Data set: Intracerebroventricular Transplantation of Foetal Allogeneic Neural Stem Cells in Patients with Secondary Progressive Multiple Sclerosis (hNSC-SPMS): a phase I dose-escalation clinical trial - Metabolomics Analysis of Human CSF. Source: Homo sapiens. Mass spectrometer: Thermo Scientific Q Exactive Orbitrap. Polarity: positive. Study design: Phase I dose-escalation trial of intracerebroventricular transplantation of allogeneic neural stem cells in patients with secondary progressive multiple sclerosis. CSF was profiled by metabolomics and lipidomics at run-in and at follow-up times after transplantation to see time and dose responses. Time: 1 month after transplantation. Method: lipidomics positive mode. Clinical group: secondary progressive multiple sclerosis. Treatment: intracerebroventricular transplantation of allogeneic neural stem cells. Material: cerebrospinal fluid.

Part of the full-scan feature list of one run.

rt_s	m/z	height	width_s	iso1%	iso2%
21	690.7977	2.3e5	10	-	-
21	389.0405	2.1e5	10	-	-
21	646.8965	2.1e5	5	-	-
21	426.9309	2.1e5	5	-	-
21	606.7969	2.0e5	10	-	-
21	688.7998	1.9e5	10	-	-
21	624.8512	1.8e5	9	-	-
21	286.9433	1.8e5	5	-	-
21	402.8866	1.7e5	10	-	-
21	914.8432	1.6e5	9	-	-
21	602.9769	1.5e5	9	-	-
21	495.0080	1.2e5	5	-	-
22	900.8953	3.0e5	5	-	-
22	924.9404	2.9e5	4	-	-
22	368.9464	2.8e5	11	-	-
22	508.9347	2.8e5	5	-	-
22	534.9894	2.7e5	6	-	-
22	820.8892	2.7e5	4	-	-
22	328.8707	2.6e5	14	-	-
22	231.6630	2.4e5	6	-	-
22	694.9846	2.3e5	6	-	-
22	670.9400	2.3e5	5	-	-
22	450.9493	2.3e5	6	-	-
22	762.9316	2.2e5	5	-	-
22	254.9827	2.1e5	7	-	-
22	309.2035	2.1e5	4	-	-
22	805.0424	1.8e5	8	-	-
22	844.9346	1.5e5	4	-	-
23	644.9322	3.0e5	5	-	-
23	578.9605	2.5e5	5	-	-
23	633.1496	2.5e5	21	63	-
23	472.9397	2.4e5	5	-	-
23	554.9167	2.3e5	4	-	-
23	500.9918	2.2e5	8	-	-
23	222.1464	2.2e5	5	-	-
23	726.9355	2.1e5	6	-	-
23	582.9948	1.8e5	6	-	-
23	390.9364	1.7e5	5	-	-
23	418.9886	1.7e5	6	-	-
23	184.9773	1.7e5	5	-	-
23	286.8598	1.6e5	5	-	-
23	948.9832	1.6e5	9	-	-
23	395.0275	1.2e5	5	-	-
23	562.1282	1.0e5	9	-	-
24	441.2244	1.8e5	8	-	-
24	341.0336	1.7e5	5	-	-
24	399.1775	1.4e5	10	-	-
24	197.1007	9.6e4	8	-	-
26	334.2348	1.5e5	4	-	-
26	423.2134	1.5e5	8	-	-
26	287.0169	1.4e5	6	-	-
26	352.9679	1.2e5	22	-	-
26	286.9963	1.2e5	34	-	-
26	264.1932	1.1e5	5	-	-
26	236.1618	1.0e5	6	-	-
26	397.1409	8.4e4	5	-	-
26	489.2243	7.9e4	5	-	-
26	379.1303	6.7e4	9	-	-
26	363.1562	4.8e4	17	-	-
27	575.1048	2.5e5	28	47	44
27	501.0861	2.1e5	26	43	39
27	298.1778	1.4e5	5	-	-
27	236.9980	7.7e4	6	-	-
27	332.2196	4.6e4	9	-	-
27	427.0673	4.5e4	20	-	-
28	649.1235	9.9e4	19	61	-
28	762.9826	6.1e4	9	-	-
28	211.1691	4.5e4	10	-	-
28	903.0264	3.6e4	9	-	-
28	507.0939	3.4e4	17	-	-
29	657.0180	1.7e5	18	36	-
29	135.0803	1.6e5	5	-	-
29	476.2736	1.6e5	8	-	-
29	739.0208	1.3e5	14	-	-
29	282.1412	1.3e5	4	-	-
29	488.2996	8.9e4	6	-	-
29	672.9952	8.8e4	14	-	-
29	163.0751	7.9e4	5	-	-
29	598.9769	7.9e4	17	-	-
29	180.9782	7.6e4	57	-	-
29	516.9738	7.5e4	20	-	-
29	680.9796	6.2e4	14	-	-
29	754.9979	5.3e4	14	-	-
29	614.9532	5.1e4	9	-	-
29	844.9854	4.3e4	10	-	-
29	413.0904	3.9e4	8	-	-
29	297.0064	3.8e4	15	-	-
29	272.0170	3.2e4	9	-	-
29	926.9867	2.5e4	8	-	-
31	575.0156	2.6e5	19	33	-
31	508.9901	2.2e5	23	16	-
31	590.9926	1.5e5	18	-	-
31	300.2892	9.2e4	8	-	-
31	821.0238	6.8e4	11	-	-
31	516.3317	5.6e4	6	-	-
31	147.1127	4.7e4	18	-	-
31	696.9557	3.7e4	12	-	-
31	837.0007	2.9e4	9	-	-
32	426.9869	2.2e5	23	-	-
32	272.2579	5.1e4	5	-	-
32	699.0072	2.8e4	9	-	-
32	169.0345	2.4e4	15	-	-
33	353.0695	1.3e5	8	-	-
33	452.9979	9.1e4	17	-	-
33	262.1774	5.9e4	5	-	-
33	345.9882	5.6e4	32	-	-
33	192.1381	4.5e4	8	-	-
33	617.0038	4.1e4	14	-	-
33	187.1440	2.4e4	39	-	-
34	241.1406	7.1e4	14	-	-
34	183.0114	6.6e4	44	-	-
34	535.0013	5.6e4	14	-	-
34	360.9581	5.0e4	36	-	-
36	336.2504	2.2e4	5	-	-
36	442.2275	2.0e4	9	-	-
37	412.0116	9.9e4	20	-	-
37	206.0273	9.1e4	45	-	-
37	225.1483	6.1e4	9	-	-
37	198.9889	5.8e4	42	-	-
37	363.9548	5.5e4	40	-	-
37	457.1982	3.5e4	10	-	-
37	489.0702	2.5e4	5	-	-
37	611.1663	2.4e4	35	-	-
37	188.1757	2.3e4	36	-	-
37	527.9606	2.1e4	6	-	-
37	206.9888	1.8e4	8	-	-
38	288.9918	1.3e5	35	15	16
38	355.0279	1.2e5	8	-	-
38	415.1276	1.2e5	13	25	-
38	435.0548	5.1e4	5	-	-
38	370.9951	4.9e4	25	-	-
38	281.9517	4.4e4	45	-	-
38	362.9567	3.2e4	39	-	-
38	553.0209	2.7e4	33	-	-
38	158.1539	2.5e4	5	-	-
40	222.0049	7.7e4	45	-	-
40	385.1191	5.5e4	8	-	-
40	407.1012	5.2e4	6	-	-
40	487.2796	4.4e4	8	-	-
40	391.0907	4.2e4	9	-	-
40	505.1983	3.9e4	10	-	-
40	513.0063	3.3e4	36	-	-
41	345.0464	1.5e5	8	-	-
41	339.0422	1.2e5	8	-	-
41	279.0298	8.7e4	8	-	-
41	286.0368	6.9e4	6	-	-
41	367.0284	6.1e4	8	-	-
41	361.0238	5.9e4	8	-	-
41	301.0116	5.6e4	5	-	-
41	287.0345	4.7e4	5	-	-
41	326.0642	4.1e4	6	-	-
41	449.0316	4.0e4	5	-	-
41	367.0410	3.7e4	6	-	-
41	348.9898	3.4e4	8	-	-
41	327.0077	3.4e4	6	-	-
41	367.2451	2.9e4	11	-	-
41	531.0331	2.8e4	6	-	-
42	585.2700	8.8e4	8	35	-
42	221.1172	5.7e4	9	-	-
42	294.2426	3.7e4	27	-	-
42	347.0438	3.3e4	6	-	-
42	369.2617	3.1e4	11	-	-
42	568.9986	2.8e4	35	-	-
42	220.9709	2.1e4	32	-	-
43	171.1127	1.9e4	32	-	-
45	289.0587	2.6e5	8	-	-
45	250.0554	1.7e5	8	-	-
45	302.0570	1.1e5	8	-	-
45	253.0159	9.8e4	6	-	-
45	286.0990	9.3e4	9	-	-
45	266.0867	8.1e4	9	-	-
45	287.0966	7.8e4	8	-	-
45	192.9796	7.2e4	6	-	-
45	419.0779	5.6e4	5	-	-
45	270.0678	4.5e4	5	-	-
45	209.1534	3.6e4	15	-	-
45	441.0597	3.3e4	5	-	-
45	208.0399	3.1e4	5	-	-
45	136.9403	2.8e4	5	-	-
45	292.2268	2.1e4	15	-	-
46	228.0210	2.9e5	8	-	-
46	283.0302	2.9e5	8	-	-
46	317.0894	2.7e5	6	-	-
46	283.0475	2.6e5	6	-	-
46	271.0480	2.3e5	8	-	-
46	397.0830	2.1e5	6	32	-
46	266.0691	2.0e5	8	-	-
46	229.0188	1.9e5	8	-	-
46	333.1184	1.8e5	6	-	-
46	249.0572	1.8e5	8	-	-
46	331.1054	1.8e5	8	-	-
46	284.1207	1.7e5	9	-	-
46	329.1261	1.6e5	8	-	-
46	209.0114	1.6e5	8	-	-
46	230.0004	1.6e5	8	-	-
46	230.9805	1.5e5	8	-	-
46	251.0366	1.5e5	8	-	-
46	285.1172	1.4e5	8	-	-
46	210.9906	1.2e5	8	-	-
46	137.7189	1.2e5	5	-	-
46	230.9981	1.2e5	8	-	-
46	338.1082	1.2e5	8	-	-
46	252.0347	1.2e5	8	-	-
46	334.1157	1.1e5	6	-	-
46	375.0301	1.1e5	5	-	-
46	253.9963	8.2e4	8	-	-
46	265.0894	8.2e4	9	-	-
46	268.9784	8.0e4	6	-	-
46	359.1186	8.0e4	6	-	-
46	419.0647	7.7e4	6	-	-
46	441.0467	5.8e4	6	-	-
46	254.0140	5.8e4	10	-	-
46	413.0608	5.7e4	6	-	-
46	208.0313	5.7e4	6	-	-
46	291.1941	5.3e4	9	-	-
46	209.0284	5.2e4	8	-	-
46	288.0785	5.2e4	9	-	-
46	191.0003	4.9e4	8	-	-
46	268.0889	4.3e4	8	-	-
46	303.0550	4.2e4	5	-	-
46	179.8765	3.9e4	6	-	-
46	271.0652	3.7e4	6	-	-
46	523.0495	3.5e4	5	-	-
46	308.1162	2.7e4	5	-	-
46	503.1071	2.2e4	18	-	-
47	206.0773	5.6e4	55	-	-
47	357.1391	3.6e4	6	-	-
47	128.1070	2.8e4	39	-	-
47	239.1488	2.2e4	37	-	-
48	846.4407	2.9e5	6	50	-
48	135.0802	1.9e5	8	-	-
48	516.3318	1.2e5	8	-	-
48	529.2908	8.2e4	10	34	-
48	288.2528	7.7e4	6	-	-
48	497.2007	4.4e4	6	-	-
48	310.2353	3.7e4	5	-	-
48	277.1066	3.6e4	10	-	-
48	263.1273	3.1e4	5	-	-
48	143.0356	3.1e4	37	-	-
48	279.1222	2.7e4	8	-	-
48	299.2202	2.5e4	15	-	-
48	350.0017	2.5e4	23	-	-
48	391.1081	2.2e4	12	-	-
48	151.0240	2.0e4	17	-	-
50	446.2531	2.4e5	9	29	-
50	519.1966	2.1e5	8	35	-
50	488.2999	1.4e5	9	36	-
50	183.0614	1.2e5	69	-	-
50	455.2531	1.0e5	5	-	-
50	504.2957	9.0e4	11	29	-
50	490.2799	8.3e4	9	30	-
50	133.0648	5.3e4	8	-	-
50	255.1929	3.5e4	6	-	-
50	457.1719	3.5e4	13	-	-
50	472.9764	3.4e4	10	-	-
50	505.1774	3.0e4	39	-	-
51	300.2893	1.1e5	10	-	-
51	471.0183	5.6e4	41	-	-
51	199.0389	4.8e4	51	-	-
51	390.0168	3.9e4	32	-	-
51	183.0978	2.7e4	37	-	-
52	486.9953	5.5e4	36	-	-
52	222.0550	4.5e4	57	-	-
52	328.3210	3.1e4	14	-	-
52	391.0125	2.6e4	30	-	-
52	243.1188	2.4e4	18	-	-
52	446.9806	2.4e4	16	-	-
52	432.0055	2.0e4	18	-	-
52	249.0080	1.8e4	6	-	-
54	166.0514	9.6e4	66	-	-
54	249.1846	4.1e4	9	-	-
55	404.9930	7.1e4	35	-	-
55	335.1253	5.2e4	19	-	-
55	204.0900	4.9e4	61	-	-
55	158.1175	2.6e4	39	-	-
55	347.0045	2.4e4	22	-	-
55	472.0200	2.0e4	22	-	-
55	369.2622	1.7e4	5	-	-
56	353.0695	6.9e4	10	-	-
56	200.2009	5.6e4	5	-	-
56	431.0038	5.3e4	36	-	-
56	160.0454	5.2e4	39	-	-
56	307.0625	2.9e4	26	-	-
56	540.1467	2.1e4	27	-	-
56	420.3313	1.8e4	16	-	-
57	158.0124	1.3e5	40	-	-
57	486.0948	8.1e4	7	-	-
57	202.0559	3.8e4	59	-	-
57	443.2534	2.7e4	5	-	-
57	562.1286	1.9e4	8	-	-
59	318.2403	6.8e4	12	-	-
59	179.0764	6.5e4	24	-	-
59	203.0932	3.2e4	33	-	-
59	381.1669	2.2e4	14	-	-
60	142.0349	2.1e5	66	-	-
60	301.1409	1.7e5	8	16	-
60	389.0152	9.6e4	36	-	-
60	397.1411	3.5e4	17	-	-
60	427.0885	3.5e4	9	-	-
60	209.0810	2.8e4	14	-	-
60	228.2686	2.7e4	9	-	-
60	354.3112	2.6e4	8	-	-
60	200.9965	2.4e4	19	-	-
60	612.1644	1.9e4	12	-	-
60	195.0540	1.7e4	17	-	-
61	227.1058	6.5e4	76	-	-
61	241.0358	6.1e4	69	-	-
61	457.1985	2.8e4	12	-	-
61	705.2108	2.5e4	39	-	-
61	363.1561	2.4e4	18	-	-
61	341.0006	2.4e4	22	-	-
61	260.0804	2.1e4	19	-	-
63	144.0324	3.6e4	56	-	-
63	201.0628	3.4e4	38	-	-
63	505.1986	3.1e4	19	-	-
63	379.1305	2.8e4	18	-	-
63	597.2003	2.6e4	23	-	-
63	437.2724	2.3e4	14	-	-
63	439.1873	2.0e4	10	-	-
63	364.0161	1.7e4	16	-	-
63	313.2359	1.7e4	5	-	-
64	413.0729	2.8e5	13	29	21
64	429.0470	8.6e4	12	26	-
64	202.1286	3.9e4	61	-	-
64	489.2246	3.6e4	16	-	-
64	319.0550	2.5e4	24	-	-
64	328.0905	2.3e4	18	-	-
64	265.1682	1.8e4	18	-	-
64	442.2281	1.7e4	10	-	-
65	487.0919	2.1e5	8	36	21
65	503.0658	1.2e5	8	38	-
65	297.2036	1.1e5	7	-	-
65	349.0005	6.9e4	32	-	-
65	465.1099	5.1e4	7	-	-
65	269.2109	4.5e4	41	-	-
65	487.2801	3.8e4	12	-	-
65	448.0996	3.7e4	8	-	-
65	257.2111	3.2e4	5	-	-
65	451.0577	2.7e4	5	-	-
65	186.0856	2.7e4	32	-	-
65	290.2687	2.6e4	19	-	-
65	168.1021	2.1e4	19	-	-
65	360.0566	1.9e4	7	-	-
67	246.1369	8.8e4	80	-	-
67	331.1879	7.1e4	6	-	-
67	385.1193	6.0e4	6	-	-
67	348.2894	3.9e4	6	-	-
68	366.3002	3.5e4	12	-	-
68	200.0229	2.5e4	33	-	-
68	471.2141	2.2e4	13	-	-
68	426.3687	2.2e4	12	-	-
68	182.0662	2.1e4	19	-	-
69	327.2527	6.6e4	25	-	-
69	221.1174	5.9e4	10	-	-
69	327.0948	3.0e4	19	-	-
69	284.2948	2.8e4	37	-	-
69	262.1496	2.7e4	17	-	-
69	361.1019	2.6e4	22	-	-
69	230.2477	2.3e4	22	-	-
70	303.0772	6.4e4	45	-	-
70	419.0651	6.2e4	15	-	-
70	163.0633	3.9e4	57	-	-
72	397.0831	2.9e5	7	41	38
72	472.1025	2.7e5	5	-	-
72	140.0017	2.3e5	92	-	-
72	473.0994	2.3e5	5	-	-
72	253.9963	2.1e5	7	-	-
72	133.0132	2.0e5	6	-	-
72	185.0821	2.0e5	75	-	-
72	270.0676	1.6e5	7	-	-
72	487.0777	1.6e5	5	-	-
72	210.0107	1.5e5	5	-	-
72	413.0615	1.2e5	7	-	-
72	234.0068	1.0e5	6	-	-
72	208.0397	8.4e4	7	-	-
72	271.0652	8.2e4	10	-	-
72	345.0669	7.7e4	6	-	-
72	345.1019	7.4e4	6	-	-
72	273.0448	7.3e4	5	-	-
72	272.0477	7.0e4	7	-	-
72	273.0272	6.4e4	6	-	-
72	435.0421	5.0e4	4	-	-
72	307.0121	4.0e4	19	-	-
72	184.0567	3.1e4	52	-	-
72	140.9856	3.0e4	33	-	-
73	266.9979	3.0e5	5	-	-
73	317.0894	2.8e5	9	15	-
73	286.0987	2.7e5	6	-	-
73	373.0809	2.7e5	9	-	-
73	416.1273	2.6e5	6	-	-
73	194.0298	2.6e5	5	-	-
73	329.1262	2.5e5	10	16	-
73	253.0160	2.5e5	6	-	-
73	331.1055	2.5e5	10	-	-
73	208.0310	2.5e5	7	-	-
73	357.1394	2.4e5	5	-	-
73	267.0343	2.4e5	7	-	-
73	303.0548	2.4e5	7	-	-
73	343.0893	2.3e5	9	-	-
73	285.0269	2.3e5	5	-	-
